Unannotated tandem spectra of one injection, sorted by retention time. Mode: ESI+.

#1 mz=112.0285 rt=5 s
Mass  Abundance
93.021  216
90.016  47
84.016  999
81.010  31
75.010  507
66.005  51
57.034  22
56.966  160

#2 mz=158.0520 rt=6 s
Mass  Abundance
112.028  999
103.023  197
99.021  32
93.021  62
90.016  234
84.016  391
81.010  118
75.010  195
66.005  26

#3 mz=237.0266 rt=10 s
Mass  Abundance
237.026  135
208.003  75
205.000  47
189.993  85
189.005  50
177.993  999
165.993  79
164.985  65
163.977  186
162.989  301
151.977  63
149.961  48
145.966  193
133.966  54

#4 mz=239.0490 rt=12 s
Mass  Abundance
206.995  155
191.000  177
178.995  64
177.993  41
172.990  29
164.985  999
148.990  37
146.974  68
116.964  56

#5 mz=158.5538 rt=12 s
Mass  Abundance
112.028  999
103.023  201
99.021  36
93.021  68
90.016  241
84.016  398
81.010  116
75.010  198
66.005  27
56.966  22

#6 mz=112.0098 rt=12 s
Mass  Abundance
93.021  283
90.016  48
84.016  999
81.010  25
75.010  465
66.005  58
57.034  20
56.966  166

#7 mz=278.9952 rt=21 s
Mass  Abundance
243.018  107
241.022  86
210.992  64
208.996  61
204.959  28
186.948  919
184.949  39
168.981  27
166.985  25
164.985  28
149.024  999
98.985  63
85.029  35
57.071  136

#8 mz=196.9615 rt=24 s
Mass  Abundance
187.917  85
178.912  32
168.981  242
152.986  139
141.091  32
123.118  26
109.102  48
98.985  999
95.086  47
91.956  40
81.071  32
73.946  44
57.071  45
55.935  28

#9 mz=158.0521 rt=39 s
Mass  Abundance
135.946  23
128.951  36
121.034  31
112.029  999
111.969  91
103.023  150
99.021  55
93.021  102
90.016  210
84.016  353
81.010  74
75.010  131
69.071  29
55.935  23

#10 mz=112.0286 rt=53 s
Mass  Abundance
95.050  41
93.021  256
90.016  56
84.016  999
81.010  24
75.010  461
71.050  21
70.943  21
69.071  24
67.055  50
66.005  48
57.034  30
56.966  163

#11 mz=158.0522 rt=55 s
Mass  Abundance
135.946  40
128.951  74
121.034  42
112.029  999
111.969  171
103.023  147
99.021  56
93.021  93
90.016  202
84.016  302
81.010  76
75.010  119
69.071  41
55.935  45

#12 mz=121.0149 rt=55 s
Mass  Abundance
103.957  63
102.971  82
95.050  45
93.071  96
93.021  23
91.055  38
85.946  130
84.960  999
84.016  90
75.010  33
67.936  52
56.966  47

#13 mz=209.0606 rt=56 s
Mass  Abundance
209.061  999
194.941  199
191.972  168
173.039  368
163.977  122
161.039  105
160.954  140
153.034  157
151.977  223
145.967  272
135.024  763
133.967  200
123.024  220
115.956  111

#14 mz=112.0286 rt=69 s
Mass  Abundance
112.029  26
103.023  37
95.050  48
93.021  263
90.016  50
84.016  999
75.011  446
71.050  26
70.943  23
69.071  27
67.055  61
66.005  48
57.034  35
56.966  154

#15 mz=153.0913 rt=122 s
Mass  Abundance
135.946  999
134.962  21
125.961  174
125.003  38
117.935  174
107.951  322
106.992  35
105.935  27
97.008  48
90.948  146
89.940  76
73.946  66
72.938  81
55.935  296

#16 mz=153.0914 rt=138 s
Mass  Abundance
135.946  999
134.962  22
125.961  183
125.003  37
117.935  171
107.951  322
106.992  35
105.935  28
97.008  51
90.948  143
89.940  74
73.946  65
72.938  79
55.935  272

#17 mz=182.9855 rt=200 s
Mass  Abundance
166.059  179
165.055  588
159.970  48
148.048  47
147.044  175
141.959  106
137.080  232
136.076  999
124.048  50
123.045  289
119.050  161
113.964  212
105.034  103
91.055  68

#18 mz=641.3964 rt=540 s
Mass  Abundance
325.176  36
245.186  20
228.134  235
201.142  20
200.139  999
183.113  90
155.118  57
141.102  24
132.102  22
116.071  32
86.097  197

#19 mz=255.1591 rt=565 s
Mass  Abundance
219.138  546
201.128  522
159.117  415
135.081  403
116.071  463
110.072  508
107.086  999
97.066  629
95.086  569
87.045  574
84.082  990
81.071  879
79.055  459
69.071  809

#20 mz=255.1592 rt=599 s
Mass  Abundance
238.053  783
219.138  954
219.102  851
210.059  999
201.128  766
173.133  948
159.117  859
149.097  668
139.076  929
137.096  663
123.081  722
107.086  706
97.065  760
81.071  803

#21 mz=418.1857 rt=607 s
Mass  Abundance
294.159  35
254.158  33
253.155  69
237.132  42
236.128  91
209.118  40
192.066  477
191.107  31
174.055  546
146.060  999
131.086  30
86.097  22
85.065  21
72.082  49

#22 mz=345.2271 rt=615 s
Mass  Abundance
291.196  707
167.107  719
125.096  741
123.081  910
121.102  619
116.071  887
109.102  581
109.065  999
107.086  713
97.065  551
95.086  905
93.071  591
86.097  582
81.071  997

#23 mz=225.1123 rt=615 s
Mass  Abundance
225.110  572
207.102  523
189.092  999
179.107  462
179.071  299
165.091  326
163.112  296
161.096  992
151.112  351
147.081  420
137.097  377
123.081  286
119.086  418
107.086  466

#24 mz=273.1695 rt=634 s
Mass  Abundance
219.139  969
201.128  630
191.144  603
173.133  999
159.117  655
145.102  604
131.086  626
121.065  599
107.086  671
95.086  947
93.071  623
86.097  802
86.061  718
81.071  983

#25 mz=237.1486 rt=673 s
Mass  Abundance
237.147  702
219.138  999
219.102  525
201.128  508
196.043  503
191.107  561
179.107  889
177.128  657
177.091  463
159.117  633
137.096  406
107.086  461
95.086  465
81.071  438

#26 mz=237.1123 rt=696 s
Mass  Abundance
237.111  999
219.137  360
219.102  980
193.086  338
191.107  938
179.071  586
177.091  916
153.055  515
149.096  591
135.044  371
123.081  367
109.065  354
83.050  741
81.071  373

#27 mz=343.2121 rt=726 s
Mass  Abundance
289.181  671
139.112  561
123.081  971
121.102  899
119.086  668
116.071  652
109.102  784
109.065  646
107.086  734
97.065  813
95.086  999
93.071  643
81.071  886
70.066  523

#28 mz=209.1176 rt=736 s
Mass  Abundance
209.117  560
191.143  212
191.107  482
167.107  218
163.112  359
149.096  568
149.060  332
145.101  218
131.086  407
123.081  274
121.102  438
111.044  999
107.086  291
95.086  199

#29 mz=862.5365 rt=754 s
Mass  Abundance
480.279  42
463.271  52
462.268  999
337.253  591
319.243  243
241.195  32
227.179  36
227.144  91
213.164  38
209.133  81
208.064  75
199.149  27
159.117  29
126.022  179

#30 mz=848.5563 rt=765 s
Mass  Abundance
480.279  46
463.272  54
462.268  999
371.258  38
353.248  48
338.258  27
337.253  558
319.243  221
227.178  32
227.144  87
213.165  41
209.133  77
208.064  75
126.022  161

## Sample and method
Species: Mus musculus
Instrument: Q-Exactive
Study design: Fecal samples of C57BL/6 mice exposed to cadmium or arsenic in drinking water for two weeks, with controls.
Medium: drinking water
Material: feces
Time: 2 weeks exposure
Method: nanoLC Q-Exactive positive DDA
Strain: C57BL/6
Study: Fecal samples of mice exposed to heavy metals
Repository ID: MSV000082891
